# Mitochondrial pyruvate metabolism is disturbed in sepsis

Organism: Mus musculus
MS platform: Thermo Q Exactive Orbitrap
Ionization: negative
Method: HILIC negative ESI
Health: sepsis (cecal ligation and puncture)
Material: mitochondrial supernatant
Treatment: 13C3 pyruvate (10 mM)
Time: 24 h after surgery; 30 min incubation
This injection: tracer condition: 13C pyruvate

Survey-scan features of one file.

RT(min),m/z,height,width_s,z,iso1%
20.45,200.129,4.7e6,23,-,-
20.49,298.201,5.2e5,38,-,-
20.51,137.061,3.3e5,51,-,-
20.54,287.196,3.6e5,87,-,-
20.56,147.030,1.3e6,78,-,-
20.63,353.160,3.1e5,5,-,-
20.65,272.113,1.2e6,48,-,-
20.65,227.176,4.0e5,54,-,-
20.66,182.118,6.9e6,42,1,12
20.73,295.201,9.8e5,27,1,19
20.80,319.211,4.0e5,16,-,-
20.81,241.105,1.9e6,22,-,-
20.81,219.102,3.9e5,24,-,-
20.82,369.175,3.1e5,21,-,-
20.84,159.106,9.7e5,6,-,-
20.84,243.142,4.8e5,32,-,-
20.84,179.035,3.0e5,43,-,-
20.85,161.109,4.5e5,24,-,-
20.87,124.113,3.5e5,17,-,-
20.88,168.103,9.2e5,52,-,-
20.89,184.098,3.8e6,28,1,11
20.92,339.227,2.3e6,24,1,20
20.92,122.061,8.7e5,53,-,-
20.92,353.160,3.2e5,13,-,-
20.93,279.207,3.9e6,25,-,-
20.93,126.092,4.3e5,39,-,-
20.95,137.085,7.1e5,25,-,-
20.96,280.210,6.5e5,26,-,-
21.00,253.119,8.9e5,23,-,-
21.00,259.137,4.9e5,31,-,-
21.01,216.087,3.1e5,41,-,-
21.02,186.113,8.0e6,31,1,10
21.02,256.118,2.3e6,131,1,13
21.03,313.212,1.8e6,31,-,-
21.03,252.087,5.3e5,28,-,-
21.03,355.222,3.2e5,23,-,-
21.04,168.066,1.3e6,65,-,-
21.09,253.191,8.5e5,29,-,-
21.12,185.028,5.4e6,30,1,9
21.12,144.103,9.2e5,105,-,-
21.12,314.215,3.2e5,30,-,-
21.13,302.196,8.3e5,39,-,-
21.14,212.165,4.1e6,35,-,-
21.15,328.248,3.0e5,25,-,-
21.17,226.072,3.2e5,62,-,-
21.20,272.186,2.1e6,35,1,14
21.20,213.169,5.6e5,32,-,-
21.22,353.160,3.4e5,10,-,-
21.25,243.123,7.9e5,24,-,-
21.25,228.131,3.4e5,21,-,-
21.26,326.196,1.2e6,29,-,-
21.28,326.159,3.1e5,44,-,-
21.29,252.123,1.8e6,29,-,-
21.29,187.061,9.4e5,61,-,-
21.30,271.154,6.9e5,40,-,-
21.31,286.238,2.1e6,30,1,19
21.33,227.128,2.6e6,20,-,-
21.33,312.180,9.6e5,27,-,-
21.33,372.201,3.3e5,20,-,-
21.36,239.089,1.1e6,18,-,-
21.38,198.077,4.4e5,270,-,-
21.39,113.097,9.1e6,19,1,7
21.39,115.040,4.7e6,220,-,-
21.39,143.071,3.0e6,28,-,-
21.39,158.090,3.0e6,19,1,7
21.39,246.134,8.7e5,21,-,-
21.39,245.139,5.3e5,34,-,-
21.39,97.066,4.0e5,25,-,-
21.40,214.144,2.4e6,25,-,-
21.40,367.160,4.0e5,16,-,-
21.42,87.009,6.7e6,234,-,-
21.42,215.092,5.6e5,19,-,-
21.46,214.108,2.6e6,35,-,-
21.46,244.118,1.5e6,28,-,-
21.49,269.113,6.9e5,20,-,-
21.52,130.087,6.3e5,89,-,-
21.54,371.290,3.4e5,30,-,-
21.56,208.134,3.0e6,110,1,13
21.57,287.168,3.1e5,44,-,-
21.62,174.077,7.1e5,17,-,-
21.62,257.150,4.5e5,34,-,-
21.64,173.082,3.5e6,24,1,8
21.64,298.237,7.7e5,23,-,-
21.64,298.128,7.4e5,35,-,-
21.64,147.030,6.8e5,8,-,-
21.68,265.130,4.5e5,19,-,-
21.72,268.227,3.2e5,23,-,-
21.73,153.056,2.1e6,101,-,-
21.73,216.123,1.2e6,19,1,12
21.73,242.103,9.3e5,59,-,-
21.73,172.106,5.5e5,30,-,-
21.73,241.108,3.3e5,19,-,-
21.74,386.253,3.0e5,47,-,-
21.76,441.296,5.9e5,14,1,31
21.76,294.131,3.8e5,16,-,-
21.77,128.108,2.0e6,23,1,8
21.78,171.103,6.2e6,35,-,-
21.78,184.098,4.7e6,24,1,11
21.79,213.132,4.0e6,18,1,5
21.79,395.148,7.4e5,55,-,-
21.79,422.202,4.6e5,17,-,-
21.86,316.175,4.7e5,91,-,-
21.87,274.165,2.0e6,27,1,15
21.87,192.139,1.7e6,24,-,-
21.87,464.104,7.1e5,46,-,-
21.87,317.206,5.7e5,33,-,-
21.87,266.133,3.6e5,20,-,-
21.88,230.139,1.5e6,21,-,-
21.88,264.136,9.2e5,27,-,-
21.88,388.269,4.2e5,24,-,-
21.91,280.154,1.0e6,32,1,16
21.96,147.030,6.7e5,21,-,-
21.96,255.072,3.9e5,65,-,-
21.97,342.226,4.1e5,33,-,-
21.98,297.217,3.6e5,29,-,-
22.00,194.118,6.8e5,34,-,-
22.00,240.069,4.0e5,14,-,-
22.00,241.108,3.2e5,19,-,-
22.00,186.085,3.1e5,38,-,-
22.01,250.119,4.3e5,27,-,-
22.05,211.097,5.3e5,32,-,-
22.06,337.284,4.9e5,90,-,-
22.07,232.155,3.3e5,34,-,-
22.14,158.119,6.5e6,106,-,-
22.15,272.186,6.1e6,25,1,15
22.16,284.222,4.5e6,27,1,18
22.16,199.097,9.3e5,33,-,-
22.16,236.092,4.4e5,25,-,-
22.17,529.422,3.1e5,21,-,-
22.18,230.103,4.4e6,19,1,12
22.18,213.169,3.6e5,33,-,-
22.19,159.122,6.6e5,54,-,-
22.20,302.260,5.2e5,21,-,-
22.24,185.082,2.9e6,72,-,-
22.24,154.124,8.2e5,26,-,-
22.24,231.171,5.0e5,25,-,-
22.24,271.202,3.5e5,108,-,-
22.24,314.232,3.5e5,20,-,-
22.25,268.118,3.8e6,53,-,-
22.25,286.238,2.5e6,30,1,17
22.25,168.139,2.1e6,16,1,11
22.25,125.061,1.8e6,54,-,-
22.25,325.248,5.8e5,44,-,-
22.25,197.065,4.3e5,16,-,-
22.26,273.181,6.2e5,31,-,-
22.26,510.329,4.8e5,21,-,-
22.27,227.176,1.5e6,31,1,13
22.28,269.121,5.0e5,49,-,-
22.29,147.030,7.8e5,200,-,-
22.32,201.124,1.6e6,19,-,-
22.33,226.108,1.7e6,64,-,-
22.33,174.113,1.3e6,43,-,-
22.34,196.061,4.3e6,16,-,-
22.34,255.134,8.0e5,17,-,-
22.34,169.050,3.7e5,6,-,-
22.35,224.129,5.1e6,54,1,14
22.36,192.103,3.7e5,81,-,-
22.38,271.165,5.4e5,43,-,-
22.38,401.337,3.7e5,32,-,-
22.41,142.087,4.0e6,30,1,8
22.43,197.082,3.3e5,35,-,-
22.46,168.989,1.1e6,14,-,-
22.46,212.979,5.7e5,14,-,-
22.47,240.123,5.6e6,60,1,12
22.47,237.160,1.1e6,19,1,16
22.48,254.085,8.8e5,21,-,-
22.49,213.124,3.2e6,17,-,-
22.50,155.108,4.3e5,40,-,-
22.50,319.141,4.3e5,16,-,-
22.51,314.269,8.0e5,18,-,-
22.51,283.165,5.8e5,20,-,-
22.53,214.127,3.4e5,16,-,-
22.53,357.274,3.2e5,37,-,-
22.54,274.201,1.3e6,39,-,-
22.55,255.171,4.5e5,47,-,-
22.56,352.156,1.3e6,104,1,14
22.56,271.246,1.1e6,28,-,-
22.56,209.118,9.0e5,34,-,-
22.56,385.305,3.7e5,25,-,-
22.57,266.139,1.6e6,29,1,14
22.57,283.117,1.1e6,19,-,-
22.57,311.196,3.0e5,39,-,-
22.59,269.186,3.9e5,39,-,-
22.59,169.050,3.9e5,18,-,-
22.60,209.165,8.7e6,24,1,13
22.60,330.227,3.1e5,22,-,-
22.61,246.134,7.2e5,26,-,-
22.64,299.160,3.8e5,24,-,-
22.67,270.243,6.4e6,29,-,-
22.67,201.077,9.9e5,28,-,-
22.67,281.222,3.7e5,103,-,-
22.67,238.071,3.2e5,17,-,-
22.68,271.056,6.3e5,15,-,-
22.70,212.137,9.2e5,23,-,-
22.71,356.206,8.7e5,26,-,-
22.72,209.129,6.9e5,22,-,-
22.75,260.149,7.7e6,16,1,13
22.75,185.129,1.4e6,19,-,-
22.75,86.061,4.6e5,45,-,-
22.76,280.112,5.4e5,17,-,-
